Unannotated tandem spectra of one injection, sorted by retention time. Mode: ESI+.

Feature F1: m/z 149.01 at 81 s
mz_array <- c(59.0493, 62.9294, 73.0649, 121.9667, 125.9975)
intensity_array <- c(44, 458, 87, 92, 999)

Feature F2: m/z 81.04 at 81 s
mz_array <- c(53.9978, 54.0343)
intensity_array <- c(458, 999)

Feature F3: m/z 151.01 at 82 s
mz_array <- c(64.9273, 65.0386, 89.0595, 91.0543, 106.1096, 113.8741, 123.9648, 127.9955, 151.0114)
intensity_array <- c(773, 41, 101, 47, 48, 46, 69, 999, 282)

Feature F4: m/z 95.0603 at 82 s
mz_array <- c(53.9978, 54.0343, 68.0496, 95.0602)
intensity_array <- c(999, 750, 74, 370)

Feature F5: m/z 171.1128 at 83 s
mz_array <- c(55.0547, 57.0573, 72.0445, 83.0858, 84.0810, 89.0708, 108.0805, 112.0758, 125.1076, 171.1133)
intensity_array <- c(40, 90, 227, 38, 96, 144, 32, 32, 999, 796)

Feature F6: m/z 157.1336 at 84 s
mz_array <- c(58.0655, 70.0654, 72.0810, 96.0808, 113.1079, 114.0911, 157.1336)
intensity_array <- c(42, 437, 41, 292, 999, 152, 120)

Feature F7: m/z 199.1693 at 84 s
mz_array <- c(53.0023, 55.0546, 69.0700, 111.1164, 158.1549, 161.0521)
intensity_array <- c(126, 172, 999, 648, 48, 35)

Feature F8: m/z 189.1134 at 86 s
mz_array <- c(62.9819, 64.9274, 66.0340, 107.0603, 123.9636, 148.0869, 189.1126)
intensity_array <- c(197, 44, 456, 999, 59, 418, 659)

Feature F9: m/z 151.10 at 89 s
mz_array <- c(64.9274, 65.0386, 89.0595, 91.0543, 102.8732, 127.9957, 137.9893)
intensity_array <- c(454, 35, 89, 36, 40, 999, 35)

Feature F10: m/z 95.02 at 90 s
mz_array <- c(53.9978, 54.0343, 67.0294, 68.0496)
intensity_array <- c(999, 860, 34, 36)

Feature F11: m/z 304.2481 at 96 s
mz_array <- c(53.0026, 55.0547, 69.0699, 111.1163, 199.1687)
intensity_array <- c(57, 122, 765, 999, 129)

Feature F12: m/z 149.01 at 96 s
mz_array <- c(59.0493, 62.9294, 73.0649, 121.9654, 125.9977, 149.0139)
intensity_array <- c(88, 477, 47, 44, 999, 157)

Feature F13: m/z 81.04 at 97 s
mz_array <- c(53.9978, 54.0343)
intensity_array <- c(379, 999)

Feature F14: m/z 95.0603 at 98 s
mz_array <- c(53.9978, 54.0343, 95.0601)
intensity_array <- c(999, 775, 314)

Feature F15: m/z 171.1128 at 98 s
mz_array <- c(55.0546, 57.0577, 72.0446, 83.0858, 84.0809, 89.0706, 108.0815, 125.1075, 171.1132)
intensity_array <- c(62, 93, 241, 41, 72, 116, 87, 999, 785)

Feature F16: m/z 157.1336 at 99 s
mz_array <- c(58.0655, 70.0650, 72.0810, 88.0753, 96.0807, 113.1068, 114.0911, 157.1336)
intensity_array <- c(78, 414, 106, 46, 276, 999, 139, 94)

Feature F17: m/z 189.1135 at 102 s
mz_array <- c(62.9819, 64.9273, 66.0340, 107.0603, 123.9648, 148.0871, 153.1063, 189.1125)
intensity_array <- c(192, 50, 475, 999, 43, 459, 49, 884)

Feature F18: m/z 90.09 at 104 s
mz_array <- c(70.0654, 72.0810, 90.0913)
intensity_array <- c(111, 999, 426)

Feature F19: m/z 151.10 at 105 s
mz_array <- c(63.9952, 64.9273, 89.0603, 91.0543, 127.9957)
intensity_array <- c(42, 412, 96, 49, 999)

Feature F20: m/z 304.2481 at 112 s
mz_array <- c(53.0026, 55.0547, 69.0700, 111.1164, 199.1684)
intensity_array <- c(57, 103, 741, 999, 112)

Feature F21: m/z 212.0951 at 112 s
mz_array <- c(53.0023, 58.0652, 59.0495, 70.0649, 72.0806, 88.0755, 90.0914, 123.0109, 168.0684, 212.0959)
intensity_array <- c(16, 149, 33, 16, 128, 39, 88, 119, 46, 999)

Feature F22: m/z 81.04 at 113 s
mz_array <- c(53.9978, 54.0343)
intensity_array <- c(457, 999)

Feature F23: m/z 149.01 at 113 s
mz_array <- c(59.0493, 62.9294, 73.0649, 121.9654, 125.9976)
intensity_array <- c(47, 506, 96, 63, 999)

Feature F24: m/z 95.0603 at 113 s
mz_array <- c(53.9978, 54.0343, 68.0496, 95.0601)
intensity_array <- c(999, 702, 35, 298)

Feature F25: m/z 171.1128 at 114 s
mz_array <- c(55.0547, 57.0577, 72.0445, 83.0858, 84.0809, 89.0707, 100.1125, 108.0804, 125.1075, 171.1132)
intensity_array <- c(85, 74, 248, 41, 89, 90, 74, 33, 999, 756)

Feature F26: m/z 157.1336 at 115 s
mz_array <- c(58.0655, 70.0650, 72.0810, 88.0761, 96.0811, 113.1069, 114.0911, 157.1337)
intensity_array <- c(42, 483, 55, 34, 207, 999, 110, 93)

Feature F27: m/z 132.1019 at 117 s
mz_array <- c(64.8827, 67.0075, 70.0655, 72.0809, 76.9590, 88.0761, 114.0911, 124.8678, 132.1024)
intensity_array <- c(54, 59, 422, 475, 65, 999, 267, 76, 558)

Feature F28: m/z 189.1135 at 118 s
mz_array <- c(62.9819, 64.9273, 66.0341, 107.0603, 123.9648, 148.0867, 189.1128)
intensity_array <- c(89, 37, 403, 999, 54, 440, 935)

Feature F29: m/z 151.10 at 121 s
mz_array <- c(64.9275, 67.9719, 89.0595, 127.9957)
intensity_array <- c(579, 48, 109, 999)

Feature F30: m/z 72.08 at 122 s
mz_array <- c(50.0893, 55.0548, 56.0501, 57.0577, 62.3934, 72.0810)
intensity_array <- c(14, 149, 19, 115, 14, 999)

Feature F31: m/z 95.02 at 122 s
mz_array <- c(53.9977, 54.0343, 68.0496)
intensity_array <- c(999, 813, 37)

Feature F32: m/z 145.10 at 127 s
mz_array <- c(62.9293, 103.9552, 121.9667)
intensity_array <- c(997, 54, 999)

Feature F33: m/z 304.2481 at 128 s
mz_array <- c(53.0026, 55.0547, 69.0700, 111.1164, 199.1681)
intensity_array <- c(49, 101, 768, 999, 132)

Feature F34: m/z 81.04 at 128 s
mz_array <- c(53.9977, 54.0343)
intensity_array <- c(352, 999)

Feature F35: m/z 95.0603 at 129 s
mz_array <- c(53.9977, 54.0342, 95.0599)
intensity_array <- c(999, 743, 236)

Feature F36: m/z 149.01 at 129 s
mz_array <- c(59.0493, 62.9293, 73.0649, 121.9667, 125.9976)
intensity_array <- c(42, 653, 45, 42, 999)

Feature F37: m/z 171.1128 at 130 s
mz_array <- c(55.0546, 57.0573, 72.0445, 83.0851, 84.0809, 89.0707, 108.0804, 110.0838, 125.1076, 171.1131)
intensity_array <- c(47, 116, 213, 32, 92, 111, 106, 32, 999, 932)

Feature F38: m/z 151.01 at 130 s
mz_array <- c(64.9274, 89.0595, 91.0543, 97.1301, 109.0947, 123.9648, 127.9956, 130.9082, 151.0113)
intensity_array <- c(541, 232, 49, 42, 46, 82, 999, 51, 204)

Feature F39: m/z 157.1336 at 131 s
mz_array <- c(55.0546, 58.0654, 70.0650, 72.0810, 88.0753, 96.0807, 97.0756, 113.1069, 114.0910, 157.1336)
intensity_array <- c(41, 37, 505, 122, 37, 239, 30, 999, 124, 105)

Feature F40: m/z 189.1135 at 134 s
mz_array <- c(62.9819, 64.9279, 66.0340, 66.9685, 106.9051, 107.0603, 148.0865, 189.1127)
intensity_array <- c(169, 36, 464, 31, 42, 999, 379, 671)

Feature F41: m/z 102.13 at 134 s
mz_array <- c(57.0451, 58.0656, 61.0398, 74.0965, 102.1281)
intensity_array <- c(45, 183, 475, 248, 999)

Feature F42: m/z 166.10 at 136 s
mz_array <- c(83.0602, 124.0875, 125.0705, 166.0966)
intensity_array <- c(145, 999, 33, 133)

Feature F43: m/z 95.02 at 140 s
mz_array <- c(53.9977, 54.0343)
intensity_array <- c(999, 798)

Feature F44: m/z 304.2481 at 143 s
mz_array <- c(53.0027, 55.0548, 69.0700, 111.1163, 199.1687)
intensity_array <- c(70, 107, 795, 999, 129)

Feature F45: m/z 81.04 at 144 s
mz_array <- c(53.9977, 54.0342)
intensity_array <- c(321, 999)

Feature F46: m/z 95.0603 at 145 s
mz_array <- c(53.9978, 54.0343, 68.0496, 95.0600)
intensity_array <- c(999, 865, 38, 213)

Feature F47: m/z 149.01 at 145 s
mz_array <- c(59.0494, 62.9294, 73.0644, 121.9667, 125.9977)
intensity_array <- c(40, 463, 41, 95, 999)

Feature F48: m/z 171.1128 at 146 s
mz_array <- c(55.0543, 57.0574, 72.0445, 84.0810, 89.0707, 108.0805, 112.0758, 125.1077, 154.0867, 171.1134)
intensity_array <- c(103, 103, 328, 83, 143, 96, 38, 999, 35, 905)

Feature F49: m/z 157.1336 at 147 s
mz_array <- c(58.0655, 70.0650, 72.0810, 96.0809, 97.0757, 113.1068, 114.0911, 157.1337)
intensity_array <- c(40, 514, 41, 263, 35, 999, 115, 75)

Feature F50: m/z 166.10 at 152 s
mz_array <- c(83.0603, 124.0866, 166.0974)
intensity_array <- c(148, 999, 120)

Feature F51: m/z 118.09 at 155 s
mz_array <- c(56.8893, 58.0655, 59.0734, 61.0352)
intensity_array <- c(91, 999, 257, 118)

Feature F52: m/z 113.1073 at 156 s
mz_array <- c(53.0389, 56.0497, 58.0656, 70.0649, 72.0810, 79.0544, 81.0571, 95.0608, 96.0809, 113.1068)
intensity_array <- c(34, 33, 128, 999, 76, 61, 68, 106, 604, 309)

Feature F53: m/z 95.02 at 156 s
mz_array <- c(53.9977, 54.0342)
intensity_array <- c(999, 823)

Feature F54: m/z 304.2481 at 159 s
mz_array <- c(53.0027, 55.0547, 69.0700, 91.0543, 111.1164, 199.1681)
intensity_array <- c(69, 114, 783, 54, 999, 129)

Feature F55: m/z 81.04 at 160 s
mz_array <- c(53.9977, 54.0343)
intensity_array <- c(342, 999)

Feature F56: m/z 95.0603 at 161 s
mz_array <- c(53.9977, 54.0343, 95.0608)
intensity_array <- c(999, 739, 200)

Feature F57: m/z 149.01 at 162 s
mz_array <- c(62.9294, 73.0649, 121.9667, 125.9976, 149.0138)
intensity_array <- c(446, 78, 85, 999, 162)

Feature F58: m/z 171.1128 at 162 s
mz_array <- c(55.0546, 57.0577, 72.0446, 83.0858, 84.0809, 89.0707, 108.0804, 125.1075, 171.1133)
intensity_array <- c(76, 94, 311, 39, 93, 134, 97, 999, 816)

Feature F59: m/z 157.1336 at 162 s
mz_array <- c(58.0655, 70.0655, 72.0810, 88.0761, 96.0809, 113.1068, 114.0911, 157.1336)
intensity_array <- c(76, 393, 95, 40, 255, 999, 94, 108)

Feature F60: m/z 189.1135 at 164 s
mz_array <- c(62.9819, 64.9273, 66.0340, 93.0299, 106.9050, 107.0603, 135.8438, 148.0865, 189.1126)
intensity_array <- c(179, 50, 483, 31, 36, 999, 43, 324, 722)

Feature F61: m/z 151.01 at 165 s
mz_array <- c(61.8940, 64.9273, 89.0595, 127.9956, 151.0114)
intensity_array <- c(35, 574, 90, 999, 180)

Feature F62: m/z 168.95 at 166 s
mz_array <- c(62.9818, 97.0121, 128.1070, 128.9541)
intensity_array <- c(64, 59, 133, 999)

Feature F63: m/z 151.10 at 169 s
mz_array <- c(64.9275, 66.0436, 89.0595, 123.9635, 127.9958)
intensity_array <- c(683, 47, 115, 100, 999)

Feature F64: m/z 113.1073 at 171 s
mz_array <- c(56.0497, 58.0656, 70.0650, 72.0810, 81.0571, 95.0601, 96.0808, 113.1067)
intensity_array <- c(35, 131, 999, 37, 61, 156, 605, 376)

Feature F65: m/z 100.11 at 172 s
mz_array <- c(55.0546, 83.0858, 91.9551, 100.1115)
intensity_array <- c(999, 913, 178, 937)

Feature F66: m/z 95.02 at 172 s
mz_array <- c(53.9978, 54.0343, 68.0496)
intensity_array <- c(999, 843, 39)

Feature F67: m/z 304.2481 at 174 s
mz_array <- c(53.0026, 55.0547, 69.0699, 91.0543, 111.1174, 199.1686)
intensity_array <- c(49, 124, 736, 66, 999, 147)

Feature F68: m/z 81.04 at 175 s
mz_array <- c(53.9977, 54.0342)
intensity_array <- c(433, 999)

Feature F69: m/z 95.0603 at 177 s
mz_array <- c(53.9977, 54.0343, 95.0600)
intensity_array <- c(999, 716, 185)

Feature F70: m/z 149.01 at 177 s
mz_array <- c(59.0493, 62.9293, 73.0649, 107.9867, 121.9667, 125.9975)
intensity_array <- c(36, 423, 35, 33, 76, 999)

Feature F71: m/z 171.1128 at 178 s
mz_array <- c(55.0546, 57.0577, 72.0444, 83.0857, 84.0809, 89.0706, 108.0804, 125.1073, 126.0915, 171.1130)
intensity_array <- c(93, 93, 230, 42, 37, 106, 84, 999, 31, 757)

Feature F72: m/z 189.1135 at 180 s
mz_array <- c(62.9819, 64.9273, 66.0340, 106.9039, 107.0603, 148.0869, 189.1125)
intensity_array <- c(152, 61, 460, 34, 999, 435, 744)

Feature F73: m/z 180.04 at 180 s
mz_array <- c(56.9651, 97.9919, 105.0334, 116.0022, 134.0138)
intensity_array <- c(999, 51, 113, 124, 41)

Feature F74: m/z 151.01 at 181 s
mz_array <- c(64.9274, 89.0595, 123.9648, 127.9954, 137.8357, 151.0113)
intensity_array <- c(523, 114, 61, 999, 51, 191)

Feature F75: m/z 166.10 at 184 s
mz_array <- c(83.0598, 124.0867, 125.0718, 166.0974)
intensity_array <- c(157, 999, 38, 184)

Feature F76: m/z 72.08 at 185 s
mz_array <- c(50.0275, 53.4742, 53.7916, 55.0548, 56.0501, 56.9932, 57.0578, 72.0810)
intensity_array <- c(11, 11, 11, 163, 17, 12, 128, 999)

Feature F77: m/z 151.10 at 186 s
mz_array <- c(64.9275, 89.0595, 95.0380, 127.9956)
intensity_array <- c(545, 235, 49, 999)

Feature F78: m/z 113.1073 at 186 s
mz_array <- c(56.0497, 58.0656, 70.0650, 72.0810, 95.0602, 96.0809, 113.1069)
intensity_array <- c(31, 119, 999, 57, 99, 528, 337)

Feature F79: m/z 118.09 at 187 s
mz_array <- c(58.0655, 59.0730, 96.0380)
intensity_array <- c(999, 743, 125)

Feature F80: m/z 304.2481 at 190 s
mz_array <- c(53.0026, 55.0547, 69.0699, 83.0858, 91.0542, 111.1174, 199.1682)
intensity_array <- c(68, 124, 819, 38, 69, 999, 129)

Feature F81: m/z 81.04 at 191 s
mz_array <- c(53.9977, 54.0342)
intensity_array <- c(415, 999)

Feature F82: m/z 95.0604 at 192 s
mz_array <- c(53.9978, 54.0343, 95.0600)
intensity_array <- c(999, 747, 260)

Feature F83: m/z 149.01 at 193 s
mz_array <- c(59.0493, 62.9294, 121.9667, 125.9976)
intensity_array <- c(45, 438, 104, 999)

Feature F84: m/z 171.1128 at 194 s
mz_array <- c(55.0546, 57.0573, 72.0444, 83.0851, 84.0809, 89.0707, 108.0804, 125.1075, 171.1133)
intensity_array <- c(108, 111, 258, 31, 116, 98, 89, 999, 839)

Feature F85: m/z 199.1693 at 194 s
mz_array <- c(53.0023, 55.0547, 69.0700, 83.0851, 111.1163, 158.1549)
intensity_array <- c(63, 177, 999, 32, 659, 122)

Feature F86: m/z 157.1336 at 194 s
mz_array <- c(58.0655, 70.0650, 72.0804, 88.0761, 96.0810, 113.1069, 114.0911, 157.1337)
intensity_array <- c(37, 481, 80, 36, 235, 999, 142, 75)

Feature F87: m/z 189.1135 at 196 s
mz_array <- c(62.9819, 64.9273, 66.0340, 107.0602, 123.9648, 132.8618, 148.0868, 158.0267, 189.1126)
intensity_array <- c(67, 37, 409, 999, 45, 36, 275, 34, 742)

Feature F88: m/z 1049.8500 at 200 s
mz_array <- c(89.0054, 91.0016, 115.0214, 143.0164, 144.0194, 145.0112, 161.0269, 329.2130, 330.2181, 331.2166)
intensity_array <- c(304, 94, 95, 999, 212, 399, 67, 190, 128, 88)

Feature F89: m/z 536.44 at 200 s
mz_array <- c(55.0183, 56.0216, 91.0016, 91.0576, 117.0173, 143.0164, 144.0193, 145.0111, 146.0148, 299.0609)
intensity_array <- c(999, 278, 446, 65, 235, 68, 63, 721, 408, 59)

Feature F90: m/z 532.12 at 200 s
mz_array <- c(55.0182, 57.0700, 73.0282, 89.0053, 105.0006, 115.0214, 143.0163, 161.0268, 329.2139)
intensity_array <- c(524, 40, 44, 333, 40, 177, 999, 71, 53)

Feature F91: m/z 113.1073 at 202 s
mz_array <- c(56.0497, 58.0656, 70.0649, 72.0810, 81.0571, 95.0600, 96.0808, 113.1068)
intensity_array <- c(69, 117, 999, 55, 69, 127, 672, 388)

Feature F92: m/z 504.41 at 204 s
mz_array <- c(55.0184, 57.0704, 89.0054, 93.8869, 115.0215, 143.0164, 161.0269, 301.1815, 359.7386, 360.1078)
intensity_array <- c(637, 38, 432, 32, 198, 999, 43, 37, 36, 35)

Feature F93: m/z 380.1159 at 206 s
mz_array <- c(69.0699, 84.0811, 103.0542, 112.0756, 115.0540, 141.0701, 169.0641, 197.0599, 215.0706, 300.1580)
intensity_array <- c(220, 166, 205, 655, 532, 999, 657, 161, 514, 485)

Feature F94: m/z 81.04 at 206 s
mz_array <- c(53.9977, 54.0343)
intensity_array <- c(317, 999)

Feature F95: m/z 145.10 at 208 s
mz_array <- c(62.9293, 103.9551, 121.9664)
intensity_array <- c(944, 58, 999)

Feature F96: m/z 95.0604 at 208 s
mz_array <- c(53.9977, 54.0342, 95.0600)
intensity_array <- c(999, 699, 105)

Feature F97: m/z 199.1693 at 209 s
mz_array <- c(53.0023, 55.0547, 69.0699, 83.0851, 111.1164, 158.1549)
intensity_array <- c(98, 165, 999, 32, 611, 37)

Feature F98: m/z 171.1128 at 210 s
mz_array <- c(55.0546, 57.0573, 72.0445, 83.0858, 84.0809, 89.0707, 108.0804, 112.0757, 125.1076, 171.1133)
intensity_array <- c(125, 53, 326, 51, 54, 153, 148, 48, 999, 871)

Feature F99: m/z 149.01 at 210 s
mz_array <- c(59.0493, 62.9293, 73.0649, 111.8566, 121.9667, 125.9976)
intensity_array <- c(44, 486, 50, 36, 65, 999)

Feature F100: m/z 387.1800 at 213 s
mz_array <- c(53.0389, 65.0387, 69.0335, 79.0545, 91.0542, 93.0699, 103.0545, 105.0701, 119.0497, 121.0647)
intensity_array <- c(85, 78, 62, 113, 368, 120, 78, 999, 639, 107)

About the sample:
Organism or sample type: Homo sapiens
Acquired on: Q Exactive
Study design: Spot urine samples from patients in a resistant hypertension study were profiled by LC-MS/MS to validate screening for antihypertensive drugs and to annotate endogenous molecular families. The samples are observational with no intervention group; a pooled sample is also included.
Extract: chloroform/methanol/water (1:3:1)
Material: urine
Smoking: ExSmoker
Method: pHILIC, Q Exactive, positive mode MS/MS
Clinical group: resistant hypertension patients
Study: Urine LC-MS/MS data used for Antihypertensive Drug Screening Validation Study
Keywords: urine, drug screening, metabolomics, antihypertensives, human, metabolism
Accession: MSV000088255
